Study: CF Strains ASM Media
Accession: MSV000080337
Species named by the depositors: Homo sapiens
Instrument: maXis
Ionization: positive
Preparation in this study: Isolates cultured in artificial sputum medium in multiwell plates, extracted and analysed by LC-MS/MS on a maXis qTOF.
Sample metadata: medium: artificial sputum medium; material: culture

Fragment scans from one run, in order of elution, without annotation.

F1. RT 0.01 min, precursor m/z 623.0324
204.9742,6% 289.9418,7% 331.9535,9% 351.9584,14% 352.9557,5%
393.9704,23% 413.9757,9% 415.9729,14% 435.9805,6% 455.9885,17%
457.9816,8% 475.9937,20% 477.9897,46% 496.0039,6% 540.0072,75%
541.0067,10% 558.0176,27% 623.0329,100%

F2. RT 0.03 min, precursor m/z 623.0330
125.9921,7% 274.9321,6% 289.9443,6% 291.9392,7% 331.9550,9%
351.9618,11% 352.9467,8% 393.9707,13% 413.9763,11% 415.9757,12%
455.9886,15% 475.9965,15% 477.9911,21% 478.9881,7% 540.0068,90%
541.0090,12% 558.0151,24% 623.0317,100%

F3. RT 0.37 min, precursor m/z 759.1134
103.0529,7% 121.0643,31% 121.0942,9% 138.0906,20% 139.0923,5%
305.9727,7% 439.5401,8% 615.8108,7% 622.0289,100% 623.0331,20%
624.0280,8% 725.2081,7%

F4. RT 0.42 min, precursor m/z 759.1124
117.9647,4% 121.0653,48% 122.0736,4% 138.0919,45% 139.0932,7%
171.0703,4% 225.9292,4% 540.0034,6% 622.0295,100% 623.0280,17%
624.0323,3% 625.0161,3% 627.5123,9%

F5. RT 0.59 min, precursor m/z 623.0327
168.0021,7% 287.9446,8% 292.9206,6% 331.9554,9% 351.9599,9%
393.9713,24% 395.9651,8% 413.9802,17% 415.9722,12% 455.9869,20%
457.9812,12% 475.9943,25% 477.9872,30% 478.9901,13% 540.0067,87%
541.0098,15% 558.0174,41% 623.0325,100%

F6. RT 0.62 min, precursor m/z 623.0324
125.9916,6% 204.9756,5% 269.9947,4% 291.9402,5% 331.9552,13%
351.9587,7% 393.9716,14% 413.9777,12% 415.9749,13% 455.9878,25%
457.9802,5% 475.9931,20% 477.9878,50% 540.0071,74% 541.0089,8%
558.0171,22% 559.0216,6% 623.0311,100%

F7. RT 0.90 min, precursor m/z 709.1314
88.1093,14% 452.8970,6% 540.0074,5% 622.0281,100% 623.0266,13%

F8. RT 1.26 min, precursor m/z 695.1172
413.7942,17% 430.9187,17% 448.8577,9% 477.9829,10% 486.8678,13%
540.0048,26% 543.8130,16% 558.0106,14% 583.8475,13% 596.1453,13%
620.9817,11% 621.8637,15% 622.0266,100% 622.0958,15% 622.1463,9%
623.0225,30% 626.6266,10% 637.7673,12%

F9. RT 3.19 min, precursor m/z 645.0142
86.0968,55% 92.8938,59% 148.0667,75% 171.1043,51% 214.1300,57%
215.1377,54% 229.1455,57% 239.1690,76% 266.1432,55% 413.1880,53%
455.7021,65% 487.2628,68% 532.2630,68% 549.9913,55% 553.2921,54%
613.2094,57% 643.3546,100% 645.0111,87%

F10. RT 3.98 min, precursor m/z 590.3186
86.0950,16% 148.0644,10% 159.0940,9% 172.1096,12% 185.0886,10%
199.1283,10% 202.0619,14% 213.0878,100% 213.1597,12% 214.0871,22%
229.1150,11% 237.0649,9% 245.0552,11% 271.1773,10% 326.1754,34%
327.1667,10% 351.1745,10% 376.9352,10%

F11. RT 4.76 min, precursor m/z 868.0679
118.0038,10% 193.0877,10% 200.0353,8% 201.1305,8% 216.1273,9%
247.0492,100% 248.0546,17% 249.0576,12% 269.0309,11% 300.0010,9%
418.0675,8% 489.0506,8% 489.1957,9% 558.9835,8% 562.7968,8%
644.0115,65% 645.0120,16% 681.1522,9%

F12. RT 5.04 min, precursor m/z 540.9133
153.0027,31% 183.0751,15% 200.9560,17% 202.9534,28% 210.0695,40%
274.0374,19% 299.1031,16% 352.9483,100% 353.9486,29% 353.9957,16%
354.9438,69% 355.9462,28% 379.0353,79% 380.0376,32% 381.0334,74%
382.0345,49% 538.9206,23% 540.9127,46%

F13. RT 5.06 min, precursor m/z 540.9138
153.0018,32% 200.9600,19% 202.9533,19% 210.0666,36% 272.1227,12%
274.0323,14% 299.1059,13% 352.9474,94% 353.9505,35% 354.9445,100%
355.9493,18% 379.0331,94% 380.0349,36% 381.0316,84% 382.0342,25%
444.9248,23% 538.9194,27% 540.9125,35%

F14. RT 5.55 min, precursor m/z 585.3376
83.0512,13% 123.1176,11% 125.1348,17% 146.0585,13% 159.0621,35%
216.1242,100% 216.1555,15% 217.0936,14% 217.1452,13% 239.1134,11%
262.1240,11% 290.0413,13% 306.1256,12% 318.9200,12% 324.2187,23%
371.2177,30% 372.2199,18% 585.3354,36%

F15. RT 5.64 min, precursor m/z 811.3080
192.9743,11% 238.2507,10% 302.1877,10% 372.9203,9% 380.9748,8%
409.1631,17% 425.1357,100% 425.2064,15% 426.1406,24% 426.1892,11%
427.1336,29% 428.3929,10% 533.8417,9% 588.6799,10% 593.8179,10%
622.0125,10% 722.9566,9% 726.1296,9%

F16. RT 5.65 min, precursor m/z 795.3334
221.0292,9% 228.9753,10% 262.9455,10% 287.0431,10% 295.1145,10%
388.1982,10% 404.8661,9% 409.1640,100% 410.1678,40% 411.1656,11%
526.3131,11% 530.7552,11% 558.7574,14% 566.1022,9% 663.0321,9%
677.5301,14% 738.2858,8% 747.9312,8%

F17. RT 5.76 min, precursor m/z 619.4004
215.0122,8% 269.9380,11% 289.9399,8% 290.9258,10% 331.9598,9%
333.9517,12% 371.9743,10% 391.9744,10% 393.9701,16% 415.9744,19%
455.9826,25% 475.9944,42% 477.9884,39% 478.9937,9% 540.0043,100%
541.0156,14% 557.7756,8% 558.0156,33%

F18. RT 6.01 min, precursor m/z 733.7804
103.0167,16% 184.0769,12% 187.0749,12% 223.0493,11% 319.1653,12%
362.1018,12% 425.0177,13% 464.0743,11% 501.3608,11% 526.9975,11%
535.2482,12% 591.5386,11% 598.8275,14% 622.0126,13% 640.1693,11%
644.0106,100% 645.0101,21% 646.0573,11%

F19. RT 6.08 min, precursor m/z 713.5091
110.1075,4% 131.0060,4% 215.1143,4% 236.1322,4% 282.2307,5%
282.2793,21% 284.2815,6% 292.9740,5% 297.2899,6% 298.1960,4%
298.2921,5% 299.3057,100% 299.3581,4% 300.3068,15% 300.3739,4%
301.3153,12% 437.1943,20% 453.1850,4%

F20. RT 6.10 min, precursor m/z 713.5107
96.0274,5% 133.0824,5% 137.1257,4% 148.1224,4% 282.2786,22%
283.2826,6% 295.1898,4% 297.2916,6% 298.3093,4% 299.2508,4%
299.3061,100% 300.3096,22% 301.3136,5% 437.1931,14% 438.1969,6%
455.2737,4% 575.5108,4% 644.0227,4%

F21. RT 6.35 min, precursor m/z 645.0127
117.0873,72% 145.0824,54% 149.0163,74% 175.1333,68% 203.1348,66%
205.7859,58% 224.9056,62% 242.9403,70% 288.9185,65% 295.0017,62%
353.2371,46% 398.1702,55% 437.1782,59% 550.2521,58% 575.0811,60%
623.9770,51% 641.6283,53% 645.0105,100%

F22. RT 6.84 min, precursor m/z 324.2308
103.0609,16% 124.8281,13% 130.0724,14% 144.0522,13% 155.0009,16%
158.9308,13% 159.0681,100% 160.0737,15% 172.0769,57% 172.1066,16%
174.0911,13% 185.0805,15% 198.0888,19% 210.0811,15% 239.2363,13%
240.1442,13% 310.3018,14% 324.2290,50%

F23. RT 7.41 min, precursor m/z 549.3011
48.9257,13% 91.0560,18% 96.9138,14% 104.9903,17% 116.9888,16%
173.1332,14% 177.1185,16% 197.0829,13% 209.1203,20% 215.1049,14%
233.1125,45% 247.2085,17% 284.6905,13% 292.2327,14% 297.1705,13%
341.9012,16% 379.1724,100% 380.1710,32%

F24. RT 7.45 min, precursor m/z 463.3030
129.0476,12% 137.1304,12% 171.0648,12% 200.0999,15% 213.1074,13%
223.1414,13% 244.9959,10% 250.0749,11% 251.0346,13% 251.9362,12%
310.3068,11% 329.0999,12% 334.9132,10% 368.9579,12% 377.2206,13%
398.2697,18% 461.2823,20% 463.3026,100%

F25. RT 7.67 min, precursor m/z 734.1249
86.0968,13% 87.0957,12% 87.9922,13% 133.9667,13% 165.0228,14%
166.0663,12% 184.0734,100% 186.0729,21% 234.0778,15% 334.1133,12%
344.1617,14% 349.0318,12% 367.9085,12% 435.0095,15% 527.2439,15%
591.5756,13% 644.0155,29% 731.6001,24%

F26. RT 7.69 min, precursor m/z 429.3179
121.0659,12% 150.0910,6% 152.0529,15% 172.0730,12% 186.9227,11%
199.0553,20% 270.2385,7% 274.0424,10% 314.1777,8% 335.0079,11%
345.2358,13% 358.2163,11% 371.1721,20% 373.2315,9% 423.0490,10%
427.2994,13% 429.3216,100%

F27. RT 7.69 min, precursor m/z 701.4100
130.9970,7% 151.1522,7% 177.1117,8% 183.8292,7% 184.0314,7%
184.0734,100% 184.1027,7% 185.0779,8% 186.0757,7% 294.1252,10%
303.1492,6% 315.0977,6% 375.1503,7% 410.2969,11% 451.3378,9%
555.3563,14% 576.0067,9% 701.4097,28%

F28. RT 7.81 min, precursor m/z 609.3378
155.1075,5% 184.0738,7% 184.0919,7% 207.0942,6% 249.1578,6%
263.0842,6% 267.1787,5% 309.2013,6% 329.2080,6% 369.0037,5%
425.1038,7% 455.2185,6% 473.6729,8% 517.3812,7% 547.2489,5%
607.3558,6% 607.5763,7% 609.3403,100%

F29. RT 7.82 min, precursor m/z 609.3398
109.1003,6% 156.9475,6% 173.1228,9% 177.1265,14% 178.1386,7%
184.0744,8% 220.1465,7% 221.0381,6% 221.1475,7% 245.0333,6%
273.0955,7% 278.1182,6% 309.1943,8% 380.0327,6% 385.1924,6%
583.9727,9% 606.5430,8% 609.3418,100%

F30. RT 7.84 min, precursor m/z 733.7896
87.0420,11% 125.0017,13% 136.1081,11% 184.0726,100% 189.0759,13%
257.0991,12% 269.3080,12% 276.1096,11% 291.2142,12% 316.1610,13%
325.2455,11% 427.3199,13% 529.0166,15% 536.3388,11% 591.5344,12%
644.0135,27% 695.8712,10% 731.6014,19%

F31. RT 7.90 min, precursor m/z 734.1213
184.0726,100% 231.0704,7% 239.0951,9% 255.2375,9% 295.9516,13%
360.2806,8% 491.8850,10% 498.2629,9% 589.5093,10% 605.2946,9%
633.5721,8% 644.0013,13% 644.1130,9% 646.0618,9% 692.0425,8%
731.6044,9% 732.4098,10% 732.6075,13%

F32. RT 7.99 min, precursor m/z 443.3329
101.0548,7% 123.0864,12% 133.9713,9% 134.9717,10% 143.1019,7%
159.1139,7% 162.0915,9% 175.0057,11% 192.1247,7% 197.0912,12%
210.1201,10% 228.9962,13% 260.1101,10% 312.9384,9% 357.1859,7%
372.1643,9% 377.2744,7% 443.3332,100%

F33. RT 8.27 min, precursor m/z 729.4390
84.0798,9% 97.1036,13% 98.0580,9% 117.0984,9% 126.0460,11%
160.0330,8% 184.0724,100% 185.0733,8% 239.1013,8% 300.2969,8%
315.1025,30% 363.1813,9% 437.3262,19% 503.3343,11% 531.2693,13%
583.4631,9% 686.4484,10% 729.4362,51%

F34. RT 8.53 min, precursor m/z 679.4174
144.0670,3% 184.0727,6% 309.2502,4% 319.2612,6% 321.2533,4%
323.1844,4% 324.2025,3% 351.2264,3% 379.2795,7% 401.2251,3%
495.2657,3% 551.3345,8% 607.3881,9% 608.3928,5% 663.4445,4%
664.4543,4% 677.4079,9% 679.4176,100%

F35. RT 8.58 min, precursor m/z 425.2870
102.0966,11% 109.1010,13% 149.0236,10% 162.0991,13% 184.0717,14%
193.2008,15% 196.9377,11% 199.1168,17% 245.1015,15% 246.1078,15%
255.1392,13% 264.2578,15% 300.2831,11% 311.1897,13% 326.3073,14%
364.7012,12% 369.3625,11% 425.2889,100%

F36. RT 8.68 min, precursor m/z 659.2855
111.1152,10% 120.9872,12% 194.9456,16% 209.1101,10% 220.1701,9%
245.1391,13% 325.0627,10% 325.1595,12% 389.4214,10% 495.2604,10%
495.3525,13% 496.2510,12% 521.4542,11% 551.3231,17% 595.3790,11%
607.3881,11% 639.3148,11% 659.2859,100%

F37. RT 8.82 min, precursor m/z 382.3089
135.1173,8% 141.0855,9% 159.0667,40% 163.1131,9% 172.0747,32%
173.0365,10% 173.0835,9% 184.0757,12% 228.1461,9% 256.1792,11%
264.2668,15% 299.8322,10% 324.3344,16% 325.2131,11% 330.2729,13%
339.2507,10% 363.3284,14% 382.3106,100%

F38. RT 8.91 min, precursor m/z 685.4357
87.0475,11% 99.0843,9% 123.9636,10% 177.1079,11% 184.0736,10%
206.1997,9% 224.0628,12% 286.1547,10% 364.1624,9% 383.2051,10%
440.2254,10% 553.3435,13% 607.4341,9% 608.4045,8% 609.3851,10%
630.3793,8% 683.4987,11% 685.4346,100%

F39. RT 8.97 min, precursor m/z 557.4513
87.0456,7% 191.0626,7% 197.0855,7% 216.0569,7% 225.0380,7%
233.1480,6% 255.0661,7% 258.1133,6% 265.1761,6% 265.2843,8%
283.1729,6% 285.3010,10% 299.1955,8% 301.2118,100% 302.2122,25%
305.2082,7% 348.1854,6% 514.2837,6%

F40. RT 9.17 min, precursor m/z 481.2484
81.0688,19% 86.0987,22% 151.1473,16% 159.1116,12% 163.1513,13%
195.1733,13% 223.0049,12% 250.0750,15% 255.1141,13% 275.0793,23%
310.8289,12% 319.0909,14% 382.2915,18% 403.2196,14% 425.1758,12%
435.3042,14% 479.3185,12% 481.2484,100%

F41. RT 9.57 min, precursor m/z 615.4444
87.0420,9% 89.0621,11% 133.0916,10% 144.0692,7% 220.1849,14%
242.8469,8% 273.8812,8% 288.1991,11% 289.1948,7% 323.1982,8%
369.1757,8% 379.2232,7% 445.2896,7% 522.2626,7% 595.2723,7%
612.4144,8% 612.5748,7% 615.4440,100%

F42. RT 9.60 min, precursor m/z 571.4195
97.1010,17% 98.1014,12% 116.0170,15% 125.0950,17% 133.1008,13%
166.0972,13% 173.0732,16% 260.1682,13% 266.1304,15% 299.0538,14%
312.3238,17% 313.2710,15% 313.3094,15% 365.2258,17% 439.3086,13%
569.3207,18% 569.3898,15% 571.4188,100%

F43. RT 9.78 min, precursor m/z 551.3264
123.0446,13% 148.0740,12% 158.0867,17% 167.0335,15% 181.0930,12%
197.0801,13% 215.1523,14% 222.1982,13% 234.1083,19% 250.1787,12%
264.2690,30% 265.2694,19% 266.2827,20% 282.2841,23% 296.3385,12%
391.3498,12% 441.4137,12% 551.3256,100%

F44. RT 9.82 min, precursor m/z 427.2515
164.9848,50% 179.0016,71% 180.0011,24% 180.9795,60% 194.9952,54%
196.9762,44% 197.0122,51% 198.0121,22% 198.9906,42% 199.9914,21%
210.9874,39% 213.0074,68% 214.9823,73% 229.0013,100% 247.0130,39%
265.0769,24% 281.0673,31% 427.2534,54%

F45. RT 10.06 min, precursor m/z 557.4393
89.0621,10% 166.0842,9% 208.1282,9% 219.1743,7% 226.0639,8%
239.1260,8% 251.0441,8% 265.1486,10% 280.2538,8% 299.2714,9%
303.2426,11% 401.2250,8% 432.2817,7% 445.2769,8% 515.3246,9%
541.3915,8% 546.2682,8% 557.4355,100%

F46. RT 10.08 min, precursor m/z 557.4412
87.0430,11% 101.0570,11% 111.1153,8% 120.0815,10% 121.1031,8%
207.0685,14% 253.0639,9% 311.2952,10% 325.2133,8% 357.1412,9%
359.3573,11% 388.2024,12% 445.0003,10% 488.3299,9% 520.5060,11%
536.5185,10% 555.4118,9% 557.4360,100%

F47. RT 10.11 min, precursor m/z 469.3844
95.0849,7% 117.0662,6% 125.0705,8% 141.0902,8% 143.0616,6%
169.0821,7% 193.1567,9% 194.9927,6% 227.1980,6% 285.1569,6%
331.0826,6% 380.3310,7% 421.4027,7% 423.0161,6% 425.3743,6%
466.4347,7% 467.3616,7% 469.3860,100%

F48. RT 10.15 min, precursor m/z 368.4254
111.1132,8% 130.0795,14% 146.1021,8% 157.0821,13% 184.0747,9%
188.0715,9% 197.0831,11% 215.8996,11% 255.1110,10% 256.1790,11%
271.1741,10% 284.1578,12% 324.1605,11% 324.3430,14% 325.3318,9%
350.3333,10% 366.2371,13% 368.4271,100%

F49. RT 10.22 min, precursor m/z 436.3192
109.1002,14% 152.1411,9% 184.8898,9% 193.0820,9% 198.9879,9%
211.9915,13% 231.9780,11% 247.0381,9% 278.1877,13% 310.2262,9%
321.1571,9% 351.2152,10% 380.2501,12% 393.3005,14% 399.2421,13%
420.2882,10% 434.3514,12% 436.3219,100%

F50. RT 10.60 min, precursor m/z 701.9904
62.9493,7% 115.0747,12% 157.1179,11% 177.1134,14% 184.0735,100%
185.0809,10% 186.0806,9% 206.1401,11% 216.1479,8% 233.1742,9%
260.1632,11% 287.1829,6% 385.2318,7% 564.5056,10% 605.5488,10%
645.5226,7% 668.2443,7% 699.5286,7%

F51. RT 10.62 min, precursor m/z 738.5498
89.0585,7% 125.1308,7% 146.1071,7% 165.0104,7% 184.0750,39%
185.0731,13% 238.2575,8% 321.2354,6% 408.2701,8% 423.2666,7%
539.3412,8% 617.5096,11% 734.5362,10% 735.4626,19% 735.4811,12%
736.4560,8% 736.5754,10% 738.5511,100%

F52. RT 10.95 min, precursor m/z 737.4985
123.0842,11% 135.0017,12% 163.8501,8% 178.9831,9% 184.0746,100%
239.2365,11% 253.2439,9% 399.1465,10% 510.3468,9% 572.4478,8%
615.0660,11% 619.5279,9% 623.3663,10% 662.4352,13% 679.4490,18%
696.9616,8% 734.4630,8% 735.4650,35%

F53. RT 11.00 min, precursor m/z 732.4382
117.0878,10% 165.0484,9% 184.0729,100% 211.1214,13% 216.9405,9%
255.1617,9% 282.2776,11% 421.2397,9% 426.1908,9% 429.3360,11%
473.2450,9% 526.2748,13% 539.2617,9% 588.6031,12% 633.5829,10%
730.5828,11% 730.7225,10% 732.4371,31%

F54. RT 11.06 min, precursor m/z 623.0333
264.2672,79% 270.9778,21% 289.9433,20% 290.9344,20% 340.3581,27%
393.9767,23% 415.9688,30% 416.9530,23% 435.9684,27% 457.9821,22%
475.9917,33% 477.9863,62% 540.0037,100% 541.0079,25% 558.0224,39%
621.1263,22% 621.3766,35% 623.0323,95%

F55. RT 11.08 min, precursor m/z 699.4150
123.1198,7% 133.0665,8% 175.1313,7% 184.0698,12% 187.0779,7%
215.1584,8% 319.3008,9% 371.1611,9% 429.2705,6% 437.9922,7%
469.3012,7% 515.3177,10% 558.1337,8% 589.3563,7% 640.4017,8%
645.3660,13% 650.4210,9% 699.4147,100%

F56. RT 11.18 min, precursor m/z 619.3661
264.2766,30% 270.9843,29% 320.0505,22% 329.9554,34% 351.9659,36%
393.9693,33% 395.9685,23% 413.9887,23% 416.9467,49% 453.3843,22%
455.9910,31% 475.9915,54% 477.9933,54% 540.0079,100% 540.9968,43%
558.0152,69% 559.0166,23% 619.3635,76%

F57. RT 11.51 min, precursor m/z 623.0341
226.9500,13% 289.9424,13% 310.9978,14% 393.9729,13% 413.9757,14%
439.2021,24% 455.9899,15% 475.9884,17% 477.9827,19% 495.2677,53%
540.0079,66% 541.0132,21% 551.3280,13% 558.0283,20% 619.3618,16%
619.5131,15% 620.3712,20% 623.0375,100%

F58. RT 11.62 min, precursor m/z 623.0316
125.0950,22% 166.0972,25% 233.0057,21% 264.2723,23% 333.9537,24%
351.9553,21% 415.9739,24% 455.9819,47% 475.9958,31% 477.9867,41%
478.9835,29% 527.5869,21% 540.0018,72% 541.0021,26% 558.0094,44%
620.3776,39% 620.6122,21% 623.0330,100%

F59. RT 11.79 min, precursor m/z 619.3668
125.9883,35% 226.9528,23% 229.8367,24% 269.9342,38% 282.2845,24%
287.9469,32% 289.9472,24% 311.2920,23% 411.1707,23% 415.9731,52%
455.9898,32% 474.3304,27% 477.9925,26% 489.0994,23% 540.0078,49%
558.0278,65% 573.3583,34% 619.3672,100%

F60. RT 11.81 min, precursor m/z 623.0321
205.0083,17% 245.9377,18% 270.9873,14% 298.2887,16% 333.9447,16%
393.9722,33% 455.9904,29% 456.9909,16% 465.3900,14% 477.9966,48%
478.9896,27% 540.0056,72% 558.0167,20% 574.3655,24% 619.3700,14%
620.3674,16% 621.3686,22% 623.0319,100%
